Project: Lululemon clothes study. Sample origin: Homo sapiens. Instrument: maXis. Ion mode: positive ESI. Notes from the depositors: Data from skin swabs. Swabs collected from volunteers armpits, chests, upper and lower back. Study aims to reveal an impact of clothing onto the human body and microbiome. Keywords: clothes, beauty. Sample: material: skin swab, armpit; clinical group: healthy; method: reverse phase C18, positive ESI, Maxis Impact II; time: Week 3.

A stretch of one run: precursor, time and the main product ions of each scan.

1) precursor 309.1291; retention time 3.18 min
>20%: [307.1490; 309.1306]
5-20%: [97.0648; 109.0626; 147.1190; 163.0732; 165.0679; 166.1520; 180.0970; 181.0470; 181.1274; 194.0791; 204.1127; 217.1284; 223.0816; 230.9457; 233.1238; 249.0932; 249.1403; 250.1504; 251.1011; 253.0818; 261.1028; 263.1211; 264.1137; 265.0790; 273.0593; 274.1991; 291.1221; 292.1900; 299.0620]

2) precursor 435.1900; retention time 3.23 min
>20%: [107.0534; 133.0634; 139.0485; 140.0561; 223.0945; 233.0874; 267.0899; 344.1219; 435.1905]
5-20%: [101.0605; 105.0408; 107.0361; 135.1181; 157.0893; 205.0898; 218.0509; 223.0639; 224.1270; 231.9607; 233.1087; 237.1609; 255.1581; 263.0501; 264.0685; 265.0856; 279.1081; 280.1971; 283.0980; 309.1083; 332.1476; 342.0782; 372.1790; 391.2189; 402.1300; 432.2208; 433.2109]

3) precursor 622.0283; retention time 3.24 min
>20%: [228.1488; 237.0352; 269.9486; 287.0623; 331.2119; 622.0308]
5-20%: [139.0750; 187.0663; 205.1155; 227.9052; 227.9293; 241.1460; 254.9253; 270.9081; 272.1190; 283.0712; 287.9470; 289.9748; 311.1740; 328.1276; 329.9607; 331.9517; 339.0830; 353.1575; 357.2485; 363.1711; 393.9731; 414.9783; 424.2056; 425.1741; 440.0813; 531.1387; 540.0244; 542.0023; 563.3122; 569.8442]

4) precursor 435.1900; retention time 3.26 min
>20%: [107.0505; 113.1050; 139.1173; 167.0260; 183.0785; 214.0524; 233.0808; 234.0815; 235.0954; 247.0952; 257.0661; 260.1448; 274.1036; 384.2312; 415.0717; 435.1889]
5-20%: [166.0982; 181.0417; 187.1127; 197.0479; 211.0996; 211.2153; 214.1282; 223.0996; 225.1089; 227.1273; 237.0935; 267.1486; 293.1952; 307.1124; 331.1721; 333.0702; 359.1482; 369.0431; 405.1949; 417.1476]

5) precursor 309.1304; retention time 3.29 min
>20%: [101.0645; 105.0316; 147.0991; 151.0386; 205.1270; 209.1252; 215.1816; 245.1427; 283.0235; 293.1993; 309.1304]
5-20%: [103.0738; 108.0543; 119.0825; 169.1121; 182.9492; 215.1349; 217.1462; 220.9898; 265.1150; 280.1139; 307.1055]

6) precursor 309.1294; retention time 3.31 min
>20%: [165.0655; 307.1433; 309.1287]
5-20%: [103.0825; 117.0894; 118.0892; 124.0201; 129.0942; 137.0977; 139.0540; 175.1289; 183.1001; 194.9653; 201.0009; 203.1779; 217.1609; 237.0200; 238.9924; 251.1658; 252.1673; 269.2948; 270.9640; 271.0624; 273.1780; 273.8301; 274.0938; 275.1466; 291.1903; 293.2101; 294.2055; 304.9247; 305.7599]
<5%: [138.0694]

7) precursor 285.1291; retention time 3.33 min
>20%: [113.0595; 150.0587; 163.1114; 217.0728; 251.1846; 285.1311]
5-20%: [99.0843; 100.0560; 133.1025; 153.0940; 173.0975; 183.0973; 201.1109; 211.0966; 212.9845; 219.0136; 233.1573; 243.0144; 249.1367; 249.1876; 250.1536; 255.0723; 267.2612]

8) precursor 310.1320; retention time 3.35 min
>20%: [117.0958; 119.0867; 125.0600; 139.0515; 147.1117; 189.1201; 193.1536; 214.0960; 217.1548; 232.1396; 233.1511; 235.1746; 251.2066; 264.2496; 269.0691; 288.0923; 291.1357; 291.1904; 293.1439; 293.1746; 293.9321; 310.1361]

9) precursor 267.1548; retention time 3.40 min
>20%: [99.0802; 177.1320; 267.1541]
5-20%: [91.0588; 97.1000; 115.9650; 141.0452; 151.1119; 167.1031; 195.1041; 209.0846; 221.0428; 227.0731; 231.1424; 242.0373; 245.9683; 251.1876]
<5%: [248.0068]

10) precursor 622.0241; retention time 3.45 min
>20%: [187.0826; 304.0383; 334.0630; 347.0093; 347.1392; 393.9663; 463.6544; 540.0217; 622.0285]
5-20%: [121.0616; 163.0554; 169.0653; 184.0659; 222.9597; 225.1417; 258.1346; 265.1309; 273.1021; 289.1140; 294.0994; 307.1506; 309.1677; 313.1161; 323.1324; 335.1814; 341.1212; 353.2173; 355.1624; 358.1184; 362.1584; 391.9833; 405.2028; 481.1447; 494.0819; 499.0789; 541.0058]

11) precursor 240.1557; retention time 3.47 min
>20%: [109.0668; 113.0626; 163.0732; 194.0237; 194.1180; 195.0987; 201.0403; 221.1525; 222.1339; 240.1592]
5-20%: [222.1606]

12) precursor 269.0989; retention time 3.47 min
>20%: [269.0991]
5-20%: [145.0203; 159.1050; 167.1032; 170.1079; 180.0035; 180.0276; 183.1000; 189.1257; 219.0961; 232.1367; 241.0997; 245.1082; 251.1720; 252.0217; 252.1166; 252.2051; 263.9811]
<5%: [171.1250]

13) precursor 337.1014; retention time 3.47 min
>20%: [93.0709; 143.1104; 176.1423; 181.0845; 185.1077; 210.0476; 217.1549; 242.1429; 245.0895; 259.1660; 280.1904; 281.1146; 291.1494; 292.0301; 293.1747; 301.1873; 307.1019; 335.1450; 335.1879; 335.3164]

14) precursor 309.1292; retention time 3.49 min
>20%: [309.1309]
5-20%: [91.0552; 99.0804; 100.8684; 147.0611; 184.0418; 184.0742; 187.0310; 195.1044; 205.1128; 230.1658; 245.0990; 249.0808; 263.0825; 271.0624; 275.1928; 290.1785; 291.1767; 293.2069; 294.1987; 295.1970; 306.9973]
<5%: [233.0693]

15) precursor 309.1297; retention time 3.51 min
>20%: [309.1314]
5-20%: [81.0702; 83.0818; 85.0629; 155.1113; 160.1291; 163.1165; 166.0802; 167.1058; 170.0249; 179.0483; 182.2173; 221.1111; 223.1680; 227.1844; 229.0763; 231.1669; 237.1763; 241.1028; 250.1096; 250.1505; 251.1626; 265.2089; 275.2060; 291.1664; 293.1097; 307.1508; 307.1946]
<5%: [120.0798; 205.1298; 291.1970; 293.2191]

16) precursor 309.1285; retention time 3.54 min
>20%: [309.1296]
5-20%: [95.0545; 95.0856; 121.0814; 123.0771; 125.1069; 139.0351; 155.1163; 182.0802; 193.1648; 211.0793; 223.1205; 225.1090; 227.1604; 229.0613; 235.2267; 245.0460; 257.1183; 257.1886; 261.0804; 266.1828; 293.1953; 293.2498]

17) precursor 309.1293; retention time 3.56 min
>20%: [111.1207; 309.1295]
5-20%: [98.9534; 107.0855; 122.0496; 124.9932; 137.0695; 137.0999; 163.0197; 179.0002; 205.0584; 213.0803; 225.0431; 228.8923; 245.0495; 247.0794; 249.1183; 251.1593; 255.1008; 265.1003; 266.9759; 275.0736; 286.0696; 287.0723; 293.1030; 293.2053; 293.2428; 307.1551]

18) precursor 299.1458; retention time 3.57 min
>20%: [105.0326; 137.0929; 141.0902; 219.1432; 221.1228; 241.1676; 265.1601; 292.1525; 297.1399; 299.1467]
5-20%: [125.0801; 241.0562; 265.0920; 271.0490; 277.1120; 283.1817]

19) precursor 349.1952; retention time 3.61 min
>20%: [101.0605; 113.0605; 116.0830; 171.0964; 187.1127; 189.1148; 209.1107; 213.0978; 219.0166; 230.1143; 251.1247; 262.1530; 269.0823; 273.1845; 313.1650; 329.1240; 340.6801; 347.1913; 347.6627; 349.1973]
5-20%: [99.0466; 205.1384; 224.0972; 229.9573; 235.0862; 299.0449; 331.1721; 331.2011; 333.1938; 333.2956]

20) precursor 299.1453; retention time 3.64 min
>20%: [81.0719; 107.0505; 141.1020; 225.0939; 235.1380; 241.0748; 267.1582; 281.1479; 299.1488]
5-20%: [139.0374; 156.0203; 182.0720; 190.0222; 193.0567; 211.0705; 240.1327; 242.1118; 243.1385; 258.1442; 265.0110; 282.2876; 297.1480]
<5%: [153.8415]

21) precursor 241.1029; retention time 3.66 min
>20%: [124.0820; 208.0952; 241.1038]
5-20%: [99.0763; 109.0709; 121.0287; 128.1116; 144.0601; 175.0865; 179.1041; 209.1480; 218.0772; 222.1219; 227.1331]

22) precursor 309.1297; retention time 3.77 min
>20%: [81.0720; 85.0648; 149.0928; 160.1166; 175.1263; 177.1217; 190.1324; 193.1594; 211.1690; 217.1522; 293.1804; 293.2036; 307.1964; 309.1307]
5-20%: [89.0596; 155.1065; 169.1200; 179.1391; 199.1306; 212.0151; 223.0909; 224.0795; 264.2015; 275.2029; 277.1754; 289.1449; 291.1905; 296.1834; 302.2046]

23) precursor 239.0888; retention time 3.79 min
>20%: [175.0498; 203.1808; 239.0902]
5-20%: [107.0155; 223.0938; 237.0783]

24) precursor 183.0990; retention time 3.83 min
>20%: [136.9505; 183.0983]
5-20%: [122.0957; 123.1012; 131.9721; 141.9619; 160.0406; 165.0908]

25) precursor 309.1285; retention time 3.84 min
>20%: [309.1302]
5-20%: [85.0314; 93.0687; 99.0800; 119.0864; 123.0789; 139.0746; 150.0973; 177.1157; 189.1607; 191.0746; 191.1076; 207.1363; 211.1665; 215.1808; 215.9732; 233.1900; 272.9236; 275.1720; 275.1979; 291.1926; 291.2538; 293.1499; 293.2061; 296.1513; 307.1672; 307.2405]
<5%: [184.1276]

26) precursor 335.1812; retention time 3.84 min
>20%: [335.1820]
5-20%: [83.0506; 105.0303; 123.0148; 145.1037; 147.1137; 166.0899; 189.1251; 217.1572; 221.2437; 227.0635; 230.1498; 268.1544; 271.1925; 290.1774; 299.2045; 303.1284; 319.1594; 333.1781]

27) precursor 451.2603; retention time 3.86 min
>20%: [95.0853; 98.1033; 103.0741; 123.0458; 133.0677; 157.0865; 189.1116; 209.1188; 225.1144; 240.0921; 241.1455; 247.0808; 251.1608; 253.1637; 265.1628; 267.1674; 277.0981; 279.1607; 295.1516; 308.2014; 333.1821; 338.1258; 353.1005; 382.1992; 385.2342; 395.1985; 415.2574; 421.0359; 431.2263; 433.2431; 449.2036; 449.2471; 451.2648]
5-20%: [217.1163; 269.1469; 403.2361]

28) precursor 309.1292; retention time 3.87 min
>20%: [307.2477; 309.1298]
5-20%: [83.0489; 109.0894; 117.0697; 119.0908; 139.0606; 148.1131; 153.0863; 155.1060; 168.9925; 181.1190; 189.1225; 193.0453; 199.0372; 219.1280; 221.0454; 262.1652; 273.1805; 279.0875; 291.1861; 292.2268; 293.2072; 307.1779]
<5%: [229.1692]

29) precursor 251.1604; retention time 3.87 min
>20%: [251.1625]
5-20%: [100.0199; 134.0159; 137.1253; 185.0666; 188.1270; 236.2137; 242.1237; 247.1760]

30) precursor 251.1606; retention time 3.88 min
>20%: [251.1628]
5-20%: [117.0354; 216.9231; 231.1001; 240.1574]

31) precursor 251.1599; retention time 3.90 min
>20%: [251.1597]
5-20%: [123.0438; 127.1173; 136.0874; 151.1095; 207.0938; 208.1067; 209.1163; 223.1768; 232.1305; 233.0964; 233.1359]

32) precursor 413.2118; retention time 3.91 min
>20%: [117.0764; 149.0917; 196.1347; 205.0242; 217.1460; 227.1362; 241.1212; 243.1137; 249.0209; 285.1119; 295.1967; 295.2377; 301.1042; 301.1422; 353.0900; 363.1976; 370.9122; 377.2250; 397.2289; 411.2268; 411.2785; 413.2084]
5-20%: [169.0964; 209.1307; 236.2019; 250.1882; 253.1008; 294.9983; 297.1159; 328.2754; 331.2190; 373.1439; 382.0792; 385.1059; 394.2260; 411.1695]

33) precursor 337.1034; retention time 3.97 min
>20%: [135.0878; 136.0524; 141.0805; 175.1126; 184.0738; 209.1275; 216.9022; 244.0893; 245.0704; 247.1292; 249.1463; 277.1713; 288.1290; 290.1778; 291.1250; 300.1612; 303.1628; 317.1599; 319.1812; 322.0803; 333.2840; 335.1803; 335.3632; 337.1018]
5-20%: [320.0926]

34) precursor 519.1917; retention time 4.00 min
>20%: [519.1953]
5-20%: [112.0486; 165.0887; 179.1071; 218.1247; 228.1371; 229.1459; 245.9136; 251.0871; 261.1096; 277.1787; 284.1548; 289.1144; 289.1923; 297.1747; 313.1765; 317.0971; 321.1277; 328.1460; 339.2301; 346.0682; 349.2021; 350.0995; 373.2061; 383.2173; 400.1920; 401.2205; 434.9375; 456.1854; 470.1873; 491.1743; 501.2754; 503.0337; 503.2749; 517.2674; 517.3078]

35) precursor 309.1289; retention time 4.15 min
>20%: [147.1165; 183.0998; 211.1398; 223.9956; 309.1294]
5-20%: [123.0769; 123.1167; 145.0729; 151.1094; 191.1356; 200.8594; 217.1143; 275.1561; 275.1825; 277.0787; 290.1509; 291.2061; 293.1983; 299.1135; 307.1853]

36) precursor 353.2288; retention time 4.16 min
>20%: [173.0791; 316.0760; 353.2262]
5-20%: [165.0960; 183.1080; 183.1349; 185.0750; 212.1452; 233.1785; 283.0275; 309.1992; 334.2740; 335.2068; 336.2285; 339.2002; 346.8757; 351.1799; 351.2187]
<5%: [241.0346; 349.2535]

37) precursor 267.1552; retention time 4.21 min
>20%: [186.0705; 222.1514; 229.0337; 250.1879; 267.1551]
5-20%: [95.0873; 99.0861; 123.0813; 155.1358; 162.1004; 166.0543; 175.1101; 175.1470; 181.1164; 186.1221; 207.1309; 211.0587; 211.1397; 220.1051; 221.1581; 237.0808; 248.2858; 248.9892; 249.1023; 249.1526; 249.2532; 250.2194; 251.2316; 251.7875; 251.9897; 265.1436]

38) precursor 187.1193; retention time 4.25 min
>20%: [111.1208; 169.1172; 187.1182]
5-20%: [164.1202; 181.9781]

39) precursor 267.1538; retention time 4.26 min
>20%: [93.0633; 111.0788; 173.0950; 197.0592; 249.1814; 264.0589; 267.1572]
5-20%: [165.1269; 265.1020]

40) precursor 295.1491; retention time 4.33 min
>20%: [105.0735; 193.1620; 213.0804; 255.1550; 278.0644; 295.1510]
5-20%: [121.1449; 175.0998; 188.9313; 235.1351; 241.0533; 247.1672; 259.0475; 259.2014; 277.1519; 277.1818; 278.2172; 279.2379; 281.1881; 293.1714]
<5%: [271.0328]
